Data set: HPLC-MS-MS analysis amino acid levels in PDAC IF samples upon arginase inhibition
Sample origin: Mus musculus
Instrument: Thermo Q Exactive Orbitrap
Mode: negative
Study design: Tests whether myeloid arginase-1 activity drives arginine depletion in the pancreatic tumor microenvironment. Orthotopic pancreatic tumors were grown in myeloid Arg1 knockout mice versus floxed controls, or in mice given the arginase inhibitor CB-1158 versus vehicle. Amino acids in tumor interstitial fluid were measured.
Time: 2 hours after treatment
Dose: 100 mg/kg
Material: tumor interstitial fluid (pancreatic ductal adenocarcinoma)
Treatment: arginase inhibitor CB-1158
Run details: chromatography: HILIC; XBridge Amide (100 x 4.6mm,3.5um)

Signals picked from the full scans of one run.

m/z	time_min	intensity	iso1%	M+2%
131.0350	7.28	6.2e5	-	-
102.0195	7.28	4.4e5	-	-
88.0043	7.28	3.4e5	-	-
92.0339	7.28	2.1e5	-	-
159.0663	7.28	1.8e5	-	-
172.0980	7.28	1.7e5	-	-
172.9580	7.28	1.4e5	-	-
134.0493	7.28	1.4e5	-	-
131.0454	7.28	1.3e5	-	-
157.0504	7.28	1.2e5	-	-
319.2410	7.28	9.0e4	-	-
132.0487	7.28	8.8e4	-	-
252.9416	7.28	6.8e4	-	-
174.9643	7.28	6.1e4	-	-
121.0326	7.28	5.0e4	-	-
215.0328	7.28	4.5e4	-	-
158.0823	7.31	7.6e5	-	-
111.0087	7.31	7.4e5	-	-
215.1287	7.31	6.8e5	-	-
116.9725	7.31	6.7e5	-	-
148.9911	7.31	5.9e5	-	-
195.0104	7.31	5.3e5	-	-
209.0303	7.31	5.0e5	-	-
173.0046	7.31	4.7e5	-	-
210.9316	7.31	4.6e5	-	-
190.0358	7.31	4.3e5	-	-
229.0482	7.31	4.2e5	-	-
85.0299	7.31	4.0e5	-	-
130.9573	7.31	3.8e5	-	-
147.0662	7.31	3.8e5	-	-
231.0447	7.31	3.3e5	-	-
187.0194	7.31	3.1e5	-	-
244.0229	7.31	2.9e5	-	-
163.0250	7.31	2.8e5	-	-
130.0146	7.31	2.7e5	-	-
246.9916	7.31	2.6e5	-	-
162.8393	7.31	2.5e5	-	-
158.0340	7.31	2.4e5	-	-
162.8426	7.31	2.4e5	-	-
160.8420	7.31	2.4e5	-	-
165.8373	7.31	2.3e5	-	-
97.0042	7.31	2.3e5	-	-
139.9847	7.31	2.3e5	-	-
118.9695	7.31	2.2e5	-	-
96.9220	7.31	2.0e5	-	-
163.8404	7.31	1.9e5	-	-
165.0405	7.31	1.7e5	-	-
188.0928	7.31	1.6e5	-	-
118.0542	7.31	1.6e5	-	-
132.9544	7.31	1.6e5	-	-
159.0298	7.31	1.5e5	-	-
144.0303	7.31	1.3e5	-	-
201.0346	7.31	1.2e5	-	-
143.0350	7.31	1.1e5	-	-
82.9545	7.31	8.7e4	-	-
167.8345	7.31	7.6e4	-	-
192.0666	7.31	6.5e4	-	-
190.0721	7.33	7.2e5	-	-
136.8916	7.33	6.2e5	-	-
117.0557	7.33	4.4e5	-	-
228.0091	7.33	3.7e5	-	-
132.9465	7.33	3.0e5	-	-
239.0589	7.33	2.8e5	-	-
222.9689	7.33	2.4e5	-	-
210.0755	7.33	2.0e5	-	-
156.0666	7.33	1.7e5	-	-
135.8949	7.33	1.5e5	-	-
246.0199	7.33	1.0e5	-	-
152.8838	7.33	7.6e4	-	-
173.0956	7.36	6.2e5	-	-
152.0233	7.36	6.0e5	-	-
188.9998	7.36	3.4e5	-	-
247.0135	7.36	2.8e5	-	-
128.0382	7.36	2.7e5	-	-
252.9796	7.36	2.4e5	-	-
417.3227	7.36	2.0e5	-	-
123.9020	7.36	1.2e5	-	-
148.9801	7.38	6.6e5	-	-
199.8049	7.38	4.2e5	-	-
277.0241	7.38	3.4e5	-	-
241.0574	7.38	1.9e5	-	-
214.0217	7.38	1.2e5	-	-
89.4150	7.40	6.3e5	-	-
164.9541	7.40	5.0e5	-	-
187.0331	7.40	4.1e5	-	-
307.0348	7.43	4.6e5	-	-
263.0591	7.43	2.8e5	-	-
185.0123	7.43	1.7e5	-	-
339.0755	7.43	1.2e5	-	-
222.0115	7.45	4.0e5	-	-
155.0099	7.45	2.7e5	-	-
263.0405	7.45	2.5e5	-	-
191.0382	7.45	1.8e5	-	-
200.0609	7.45	1.2e5	-	-
135.0270	7.47	2.7e5	-	-
193.0716	7.47	1.4e5	-	-
146.0459	7.50	4.7e5	-	-
201.0575	7.50	4.2e5	-	-
331.1163	7.50	2.1e5	-	-
261.0785	7.50	8.6e4	-	-
88.6365	7.52	7.1e5	-	-
98.0246	7.52	2.4e5	-	-
269.0544	7.52	2.1e5	-	-
114.0244	7.52	2.1e5	-	-
232.9978	7.52	1.6e5	-	-
135.0314	7.54	4.0e5	-	-
82.9723	7.54	3.8e5	-	-
208.9346	7.54	3.6e5	-	-
83.0255	7.54	2.6e5	-	-
210.9315	7.54	1.4e5	-	-
188.9718	7.57	2.0e5	-	-
254.0153	7.57	1.4e5	-	-
201.1132	7.59	3.0e5	-	-
102.9567	7.59	1.9e5	-	-
98.9665	7.59	1.3e5	-	-
128.9596	7.61	5.3e5	-	-
229.0483	7.61	3.8e5	-	-
96.9695	7.61	3.3e5	-	-
215.0327	7.61	2.5e5	-	-
140.9861	7.61	2.1e5	-	-
242.0782	7.61	1.8e5	-	-
149.0452	7.61	1.7e5	-	-
118.9306	7.61	1.2e5	-	-
143.0350	7.61	1.2e5	-	-
305.0180	7.61	1.1e5	-	-
231.0451	7.61	9.8e4	-	-
236.0049	7.61	8.1e4	-	-
249.1183	7.61	7.9e4	-	-
202.9874	7.64	6.0e5	-	-
123.9021	7.64	3.2e5	-	-
99.0449	7.64	2.4e5	-	-
212.0903	7.64	1.7e5	-	-
228.0643	7.64	1.7e5	-	-
221.0658	7.64	1.5e5	-	-
125.8999	7.64	1.3e5	-	-
144.9734	7.64	1.3e5	-	-
198.0748	7.64	1.3e5	-	-
131.0843	7.64	1.2e5	-	-
205.0919	7.64	1.2e5	-	-
139.1088	7.64	1.0e5	-	-
199.0975	7.64	9.1e4	-	-
212.0232	7.64	7.5e4	-	-
187.0095	7.64	6.2e4	-	-
295.0857	7.64	4.5e4	-	-
165.0193	7.66	7.1e5	-	-
89.0544	7.66	6.3e5	-	-
214.9963	7.66	1.7e5	-	-
214.0486	7.66	1.1e5	-	-
132.9543	7.66	7.0e4	-	-
130.0823	7.68	2.2e5	-	-
219.1076	7.68	1.6e5	-	-
235.0817	7.68	1.5e5	-	-
209.9892	7.68	1.4e5	-	-
217.0830	7.68	1.0e5	-	-
175.0014	7.68	9.1e4	-	-
130.0471	7.68	7.5e4	-	-
100.0037	7.68	6.8e4	-	-
188.9995	7.68	5.6e4	-	-
310.1145	7.71	2.7e5	-	-
132.8679	7.71	2.3e5	-	-
281.0513	7.71	2.3e5	-	-
185.0221	7.71	2.2e5	-	-
220.0826	7.71	2.0e5	-	-
144.0020	7.71	1.4e5	-	-
147.0662	7.71	1.2e5	-	-
192.9586	7.71	1.2e5	-	-
285.0938	7.71	1.2e5	-	-
203.0506	7.71	1.0e5	-	-
161.0092	7.71	9.9e4	-	-
250.9817	7.71	8.4e4	-	-
222.0449	7.71	7.9e4	-	-
276.0314	7.71	7.3e4	-	-
244.0228	7.71	6.8e4	-	-
209.0042	7.71	5.5e4	-	-
214.0130	7.71	5.4e4	-	-
188.0049	7.71	5.2e4	-	-
201.0535	7.73	3.5e5	-	-
283.0783	7.73	3.3e5	-	-
340.1253	7.73	1.8e5	-	-
222.0981	7.73	1.7e5	-	-
311.0620	7.73	1.1e5	-	-
192.0337	7.73	9.1e4	-	-
212.0161	7.73	8.7e4	-	-
223.9966	7.73	8.4e4	-	-
282.0844	7.73	8.2e4	-	-
135.9710	7.73	8.2e4	-	-
216.0310	7.73	7.8e4	-	-
127.9987	7.73	7.5e4	-	-
116.9286	7.73	6.7e4	-	-
243.0621	7.75	6.8e5	-	-
87.0453	7.75	4.2e5	-	-
375.1477	7.75	3.5e5	-	-
190.0357	7.75	3.4e5	-	-
369.1342	7.75	3.0e5	-	-
252.0345	7.75	2.6e5	-	-
165.0769	7.75	2.4e5	-	-
296.0986	7.75	2.1e5	-	-
130.0146	7.75	2.0e5	-	-
132.9464	7.75	2.0e5	-	-
155.0569	7.75	1.4e5	-	-
